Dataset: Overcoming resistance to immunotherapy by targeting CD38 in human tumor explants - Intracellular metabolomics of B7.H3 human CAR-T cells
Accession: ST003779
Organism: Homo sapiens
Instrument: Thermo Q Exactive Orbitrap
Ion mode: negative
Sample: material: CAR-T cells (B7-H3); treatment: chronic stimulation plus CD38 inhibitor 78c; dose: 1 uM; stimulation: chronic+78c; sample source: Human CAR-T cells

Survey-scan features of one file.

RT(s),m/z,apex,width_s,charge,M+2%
71,138.031,1.6e5,8,-,-
71,108.056,1.5e5,8,-,-
71,203.093,1.5e5,12,-,-
71,213.089,1.5e5,5,-,-
71,135.056,1.5e5,6,-,-
71,191.093,1.5e5,6,-,-
71,230.068,1.5e5,6,-,-
71,199.062,1.5e5,7,-,-
71,151.051,1.5e5,7,-,-
71,292.891,1.4e5,7,-,-
71,139.051,1.4e5,7,-,-
71,229.084,1.4e5,7,-,-
71,190.062,1.4e5,6,-,-
71,219.088,1.4e5,7,-,-
71,117.021,1.4e5,6,-,-
74,97.040,2.1e5,6,-,-
74,160.062,2.0e5,7,-,-
74,140.046,1.5e5,10,-,-
76,96.977,5.6e5,36,-,-
78,76.970,1.1e6,60,-,-
78,171.067,7.6e5,5,-,-
78,157.052,6.0e5,5,-,-
78,130.041,5.6e5,5,-,-
78,118.041,4.9e5,5,-,-
78,121.052,4.8e5,5,-,-
78,186.078,3.3e5,5,-,-
78,200.094,3.2e5,5,-,-
78,198.078,3.2e5,5,-,-
78,210.078,2.6e5,5,-,-
78,173.083,2.5e5,5,-,-
78,216.089,2.1e5,5,-,-
78,146.072,2.1e5,5,-,-
78,185.083,2.1e5,5,-,-
78,144.056,2.1e5,5,-,-
78,225.089,2.0e5,6,-,-
78,212.094,1.9e5,5,-,-
89,132.056,9.0e5,5,-,-
89,121.052,4.2e5,12,-,-
89,118.041,2.8e5,9,-,-
89,216.088,1.7e5,11,-,-
89,200.094,1.6e5,11,-,-
93,819.520,1.5e5,10,-,-
94,909.551,2.5e5,10,1,-
94,465.304,2.3e5,9,1,-
94,811.534,1.6e5,15,-,-
94,859.536,1.4e5,14,-,-
95,861.552,4.4e5,12,1,-
95,913.581,2.2e5,10,1,-
96,750.547,8.6e5,18,-,-
96,883.537,6.8e5,10,1,-
96,834.530,3.6e5,13,1,-
96,838.563,2.1e5,16,1,-
96,814.561,1.6e5,15,-,-
97,697.293,8.6e5,9,1,-
97,766.542,8.4e5,17,1,-
97,746.514,7.6e5,16,1,-
97,485.281,7.2e5,10,1,-
97,489.276,7.1e5,9,1,-
97,774.546,6.9e5,17,1,-
97,473.282,5.5e5,12,1,-
97,773.536,4.7e5,12,-,-
97,792.542,4.3e5,14,1,-
97,772.531,4.3e5,15,-,-
97,788.551,4.3e5,12,1,77
97,836.548,4.3e5,9,1,-
97,810.531,4.1e5,13,-,-
97,655.422,4.0e5,9,1,-
97,742.540,3.4e5,22,1,-
97,911.567,3.2e5,12,1,-
97,894.588,3.0e5,18,1,-
97,826.562,2.5e5,14,1,-
97,395.244,1.9e5,9,-,-
97,873.607,1.7e5,18,-,-
97,806.557,1.4e5,22,-,-
99,722.514,1.3e6,16,1,-
99,846.590,1.1e6,20,-,-
99,868.573,7.4e5,14,1,-
99,776.561,4.6e5,13,1,37
99,844.573,4.0e5,14,-,-
99,764.527,3.9e5,14,1,-
99,311.294,3.3e5,13,-,-
99,848.602,3.3e5,23,1,-
99,896.603,2.8e5,16,1,-
99,828.577,2.8e5,13,1,-
99,866.558,2.1e5,15,1,-
99,786.532,2.0e5,16,-,-
99,536.503,1.8e5,14,1,-
99,329.248,1.6e5,14,-,-
99,878.594,1.5e5,12,-,-
99,720.498,1.4e5,16,-,-
99,655.148,1.4e5,13,-,-
100,818.557,5.1e5,15,1,-
100,751.551,3.9e5,20,1,-
100,854.594,3.7e5,15,1,-
100,134.894,3.5e5,14,-,-
100,165.019,3.3e5,29,-,-
100,499.148,2.7e5,25,-,-
100,812.546,2.5e5,15,-,-
100,353.215,2.1e5,9,-,-
100,892.573,1.8e5,14,-,-
